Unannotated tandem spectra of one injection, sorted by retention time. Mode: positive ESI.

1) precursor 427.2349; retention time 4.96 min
**MAIN PEAKS [above 20% of base peak]** 185.0974 203.1330 269.2596 297.2224 315.2165 409.2385 410.3009
**OTHER PEAKS [below 20%]** 129.0950 159.1342 287.3306 309.2888 342.0862 345.0173 367.1104 369.0779 381.3967 383.1318 391.3034

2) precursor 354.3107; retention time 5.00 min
**MAIN PEAKS [above 20% of base peak]** 230.1893 267.0639 269.8588 294.1280 295.0970 296.2452 297.0504 309.9685 316.1742 318.2292 336.2560 354.3070
**OTHER PEAKS [below 20%]** 125.0158 141.1257 194.1934 200.0294 222.9824 224.2308 235.2870 253.1454 262.2359 280.1043 284.2798 293.1768 309.2433 317.1754 328.6749 338.3826

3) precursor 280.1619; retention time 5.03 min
**MAIN PEAKS [above 20% of base peak]** 206.0870 244.2610 245.2457 262.2393 263.2400
**OTHER PEAKS [below 20%]** 149.1647 150.1627 164.1573 178.1815 205.0927

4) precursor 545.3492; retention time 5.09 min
**MAIN PEAKS [above 20% of base peak]** 211.0585 249.8566 318.2477 460.1569 462.9663 485.2009 486.5426 500.5929 526.3001 527.3235 528.1639 536.0494
**OTHER PEAKS [below 20%]** 164.9209 169.0781 224.0047 227.0530 229.1443 357.0354 425.1035 431.1208 444.8691 447.2031 449.4006 450.1679 487.2601 489.2203 509.0395 515.0717

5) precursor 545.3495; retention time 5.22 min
**MAIN PEAKS [above 20% of base peak]** 249.9292 460.0875 485.1895 487.2162 526.4614 527.3228 535.9282 536.6980
**OTHER PEAKS [below 20%]** 186.0724 293.2563 321.3819 322.9267 384.2955 425.4077 431.1963 452.2197 455.3975 462.0489 463.1365 486.4906 489.2995 500.6805 503.2681 507.9642 509.2233 510.3026 528.3080 529.5567

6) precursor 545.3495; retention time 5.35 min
**MAIN PEAKS [above 20% of base peak]** 345.1908 459.8755 463.0618 484.9544 486.0414 487.2628 501.3889 508.2784 509.2267 512.4315 526.3168 527.2750 545.3472
**OTHER PEAKS [below 20%]** 184.1966 295.2256 312.9620 318.2658 371.0178 424.1468 456.8312 458.3683 463.8523 480.9379 482.0588 503.5201 513.4076 528.2152 536.9294

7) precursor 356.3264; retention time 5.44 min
**MAIN PEAKS [above 20% of base peak]** 255.1019 256.1766 296.1087 297.0296 298.0914 318.2516 321.1108 338.2192 339.1577 341.1447
**OTHER PEAKS [below 20%]** 240.2307 250.1962 265.2299 266.1996 269.9924 271.9601 273.2148 279.8435 283.2302 289.9867 295.0965 299.0254 312.3210 313.0121 319.1863 325.1328 330.8264 351.0657

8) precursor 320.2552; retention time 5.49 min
**MAIN PEAKS [above 20% of base peak]** 263.0317 264.0675
**OTHER PEAKS [below 20%]** 302.2737

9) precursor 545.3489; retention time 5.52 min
**MAIN PEAKS [above 20% of base peak]** 184.1101 485.1912 526.3637 527.4203 528.3752 529.2169
**OTHER PEAKS [below 20%]** 185.1549 186.0517 211.0723 314.0841 323.2469 343.0960 345.3322 404.1651 417.1541 425.1075 427.3930 429.0919 431.0814 460.2837 462.5475 463.5416 469.5209 487.1848 503.2428 515.9185 523.6443 524.3032

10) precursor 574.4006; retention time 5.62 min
**MAIN PEAKS [above 20% of base peak]** 138.1026 219.1553 285.2569 375.1715 376.1684 426.3495 426.4067 431.2300 432.2287 455.1794 473.1972 482.9700 485.2019 490.0060

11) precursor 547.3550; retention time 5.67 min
**MAIN PEAKS [above 20% of base peak]** 528.5146 529.3965 530.3701
**OTHER PEAKS [below 20%]** 249.9291 262.2141 475.4249 487.2221 488.1872 538.3006

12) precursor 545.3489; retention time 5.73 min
**MAIN PEAKS [above 20% of base peak]** 184.1542 185.1119 526.3676 527.2812
**OTHER PEAKS [below 20%]** 186.1329 318.8367 468.3051 524.5598 528.1670 529.2159

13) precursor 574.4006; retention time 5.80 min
**MAIN PEAKS [above 20% of base peak]** 487.3318 488.3549 555.2901 556.4097 557.3902
**OTHER PEAKS [below 20%]** 332.2661 367.3182 427.4507 432.3271 455.1201 455.8806 458.2313 459.3883 471.1516 485.2893 486.3559 496.4468 514.2228 515.1216 516.1530 520.5657 527.3815 529.3972 532.4250 538.2180 538.8542 565.2468 566.0251

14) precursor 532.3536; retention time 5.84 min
**MAIN PEAKS [above 20% of base peak]** 375.1719 431.2345 487.2969
**OTHER PEAKS [below 20%]** 319.1090 532.3552

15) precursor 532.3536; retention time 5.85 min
**MAIN PEAKS [above 20% of base peak]** 431.2133 487.2571

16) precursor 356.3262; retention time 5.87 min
**MAIN PEAKS [above 20% of base peak]** 256.2100 269.1879 284.3061 296.2333 300.2800 311.3745 337.2796 338.2708 339.2852
**OTHER PEAKS [below 20%]** 100.0284 211.1896 212.2173 216.0951 240.2217 255.1983 264.2014 268.0211 281.1809 282.1392 283.2681 287.2270 288.1084 297.1827 302.3777 314.1747 318.2083 319.0801 321.0121

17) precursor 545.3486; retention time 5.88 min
**MAIN PEAKS [above 20% of base peak]** 104.1068 184.0733 185.0769 186.0777
**OTHER PEAKS [below 20%]** 105.1100 156.1786 237.9932 238.8273 278.1946 298.7743 318.9172 375.1499 431.2231 433.4035 482.1852 526.3173 527.3231

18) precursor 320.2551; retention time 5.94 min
**MAIN PEAKS [above 20% of base peak]** 320.2557
**OTHER PEAKS [below 20%]** 263.0467 264.0500

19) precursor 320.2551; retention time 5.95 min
**MAIN PEAKS [above 20% of base peak]** 263.0551 264.0243

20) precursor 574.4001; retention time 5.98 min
**MAIN PEAKS [above 20% of base peak]** 455.2236 487.2070 488.2929 556.2823
**OTHER PEAKS [below 20%]** 118.0261 217.1965 245.0819 255.1713 323.1559 359.3628 407.2679 408.3099 431.2981 432.3409 450.3757 459.4642 469.3341 473.3400 480.8253 485.2906 489.0424 515.1495 517.3170 533.3714 538.2640 542.2786 555.3959 557.3516

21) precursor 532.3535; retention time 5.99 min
**MAIN PEAKS [above 20% of base peak]** 375.1716 431.2340 487.2966
**OTHER PEAKS [below 20%]** 319.1089 532.3542

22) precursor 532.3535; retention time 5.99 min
**MAIN PEAKS [above 20% of base peak]** 431.2070 487.2762

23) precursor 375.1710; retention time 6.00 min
**MAIN PEAKS [above 20% of base peak]** 263.0469 319.1093 375.1722

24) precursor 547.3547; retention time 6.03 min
**MAIN PEAKS [above 20% of base peak]** 528.4766 529.4091 530.3743
**OTHER PEAKS [below 20%]** 471.0571 485.2146 486.3273 487.2650 489.7058 503.2753 504.3428 537.8611 538.4782

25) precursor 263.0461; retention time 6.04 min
**MAIN PEAKS [above 20% of base peak]** 245.2495
**OTHER PEAKS [below 20%]** 109.1452 121.1385 123.1622 133.1241 149.0885 163.1622 165.1879 175.1975

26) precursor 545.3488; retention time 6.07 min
**MAIN PEAKS [above 20% of base peak]** 483.2674 484.2818 526.3328
**OTHER PEAKS [below 20%]** 184.1665 487.1879 527.3089

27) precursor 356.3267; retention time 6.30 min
**MAIN PEAKS [above 20% of base peak]** 320.3747 339.2725
**OTHER PEAKS [below 20%]** 116.0903 227.2181 279.2249 281.2860 298.3039 299.1691 300.1250 321.3615 338.3120

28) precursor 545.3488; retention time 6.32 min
**MAIN PEAKS [above 20% of base peak]** 184.0415 526.3607 527.3425
**OTHER PEAKS [below 20%]** 185.0413

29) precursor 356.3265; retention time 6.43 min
**MAIN PEAKS [above 20% of base peak]** 320.2556
**OTHER PEAKS [below 20%]** 116.0695 328.8163

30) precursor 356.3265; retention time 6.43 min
**MAIN PEAKS [above 20% of base peak]** 320.2870
**OTHER PEAKS [below 20%]** 296.3164 338.3819 339.2571 356.3282

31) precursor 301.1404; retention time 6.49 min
**MAIN PEAKS [above 20% of base peak]** 265.2861 282.2810 283.2223
**OTHER PEAKS [below 20%]** 240.1806 240.9514 245.1448 255.1247 284.2886

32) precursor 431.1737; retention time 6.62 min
**MAIN PEAKS [above 20% of base peak]** 271.1711 319.0122 335.0978 375.0578
**OTHER PEAKS [below 20%]** 159.0688 215.1754 241.1797 243.1445 279.0840 291.7578 320.8584 353.1140 413.2774

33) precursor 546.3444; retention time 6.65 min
**MAIN PEAKS [above 20% of base peak]** 104.1068 184.0734 185.0769
**OTHER PEAKS [below 20%]** 105.1101 186.0777 527.3329 528.3351 546.3456

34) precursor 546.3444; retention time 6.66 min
**MAIN PEAKS [above 20% of base peak]** 184.1039 527.3900
**OTHER PEAKS [below 20%]** 185.0649 528.2537

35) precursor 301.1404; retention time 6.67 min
**MAIN PEAKS [above 20% of base peak]** 265.2976 282.3122 283.2398
**OTHER PEAKS [below 20%]** 168.1958 187.1266 203.1210 240.2093 241.1181 245.1653 247.1607 248.2355 266.2324 291.7628

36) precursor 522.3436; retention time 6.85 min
**MAIN PEAKS [above 20% of base peak]** 104.1067 184.0732 185.0768 186.0776
**OTHER PEAKS [below 20%]** 105.1100 504.3348 522.3452

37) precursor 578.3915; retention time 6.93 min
**MAIN PEAKS [above 20% of base peak]** 520.4038 559.4718 560.4685
**OTHER PEAKS [below 20%]** 147.1955 211.1226 263.2843 265.2456 279.1962 403.3258 433.1744 517.2408 518.3595 519.3504 523.4557 535.2432 541.6176 542.4630 547.6829 549.2679 561.3749

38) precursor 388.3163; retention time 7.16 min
**MAIN PEAKS [above 20% of base peak]** 371.3277
**OTHER PEAKS [below 20%]** 91.0503 129.1410 216.2726 230.0710 255.1823 261.2423 268.1467 288.0972 299.1455 318.6928 342.2671 347.3122 353.1848 359.1556 360.9229 369.3010

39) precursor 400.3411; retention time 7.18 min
**MAIN PEAKS [above 20% of base peak]** 341.2989
**OTHER PEAKS [below 20%]** 85.0378 239.2372 299.1441

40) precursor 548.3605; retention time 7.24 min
**MAIN PEAKS [above 20% of base peak]** 184.0641 529.3687 530.3272
**OTHER PEAKS [below 20%]** 185.0594 528.6121

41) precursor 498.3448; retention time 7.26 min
**MAIN PEAKS [above 20% of base peak]** 184.0382 185.0309 186.0397 479.3562 480.3306
**OTHER PEAKS [below 20%]** 478.3778

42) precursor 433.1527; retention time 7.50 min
**MAIN PEAKS [above 20% of base peak]** 279.1005 321.0318 335.1584 377.0671
**OTHER PEAKS [below 20%]** 215.1301 223.0634 245.0032 271.2060

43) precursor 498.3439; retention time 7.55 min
**MAIN PEAKS [above 20% of base peak]** 184.0488 479.3699 480.3303
**OTHER PEAKS [below 20%]** 104.0784 185.0556

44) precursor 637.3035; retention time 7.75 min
**MAIN PEAKS [above 20% of base peak]** 526.5441 581.2711 581.9672

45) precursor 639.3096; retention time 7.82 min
**MAIN PEAKS [above 20% of base peak]** 526.1833 527.1856 582.2451 583.2478
**OTHER PEAKS [below 20%]** 337.0229 393.0861 394.0892 395.0909 525.1786 581.2407 639.3109

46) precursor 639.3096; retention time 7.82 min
**MAIN PEAKS [above 20% of base peak]** 581.6105 582.3330 583.1810

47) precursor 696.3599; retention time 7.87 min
**MAIN PEAKS [above 20% of base peak]** 637.3305 638.4664 639.4651 659.3469 660.2358 679.4943 688.5040
**OTHER PEAKS [below 20%]** 309.1182 325.1971 377.2612 411.3871 531.1291 546.2328 557.7826 563.9560 575.4677 593.3593 594.3026 595.2934 612.4492 636.4623 641.4087 661.3078 662.3693 667.5430 673.8320 676.1127 680.5924

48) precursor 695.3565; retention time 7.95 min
**MAIN PEAKS [above 20% of base peak]** 592.0787 637.4556 656.7862 659.4957 678.3640
**OTHER PEAKS [below 20%]** 184.0285 292.1855 457.2176 619.2927 621.4031 634.1727 635.2590 639.2522 660.5137 667.5947 677.1979

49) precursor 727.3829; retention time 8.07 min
**MAIN PEAKS [above 20% of base peak]** 613.2676 669.3297 670.3344 727.3846
**OTHER PEAKS [below 20%]** 369.1820 557.2067 610.3231 614.2718

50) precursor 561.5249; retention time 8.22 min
**MAIN PEAKS [above 20% of base peak]** 115.1177 118.8916 226.9994 246.2233 273.3240 290.6985 350.4180 445.2820 463.3730 512.8013 533.4124

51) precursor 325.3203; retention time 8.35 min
**MAIN PEAKS [above 20% of base peak]** 95.0851 109.1008 114.0655 151.0687 174.9935 200.8691 235.0777 271.1937 291.2327 293.1917

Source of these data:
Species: Homo sapiens
Preparation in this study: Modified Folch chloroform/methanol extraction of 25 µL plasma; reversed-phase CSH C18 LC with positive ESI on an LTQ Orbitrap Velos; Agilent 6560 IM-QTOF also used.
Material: plasma
Method: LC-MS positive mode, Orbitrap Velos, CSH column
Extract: modified Folch chloroform/methanol
Project: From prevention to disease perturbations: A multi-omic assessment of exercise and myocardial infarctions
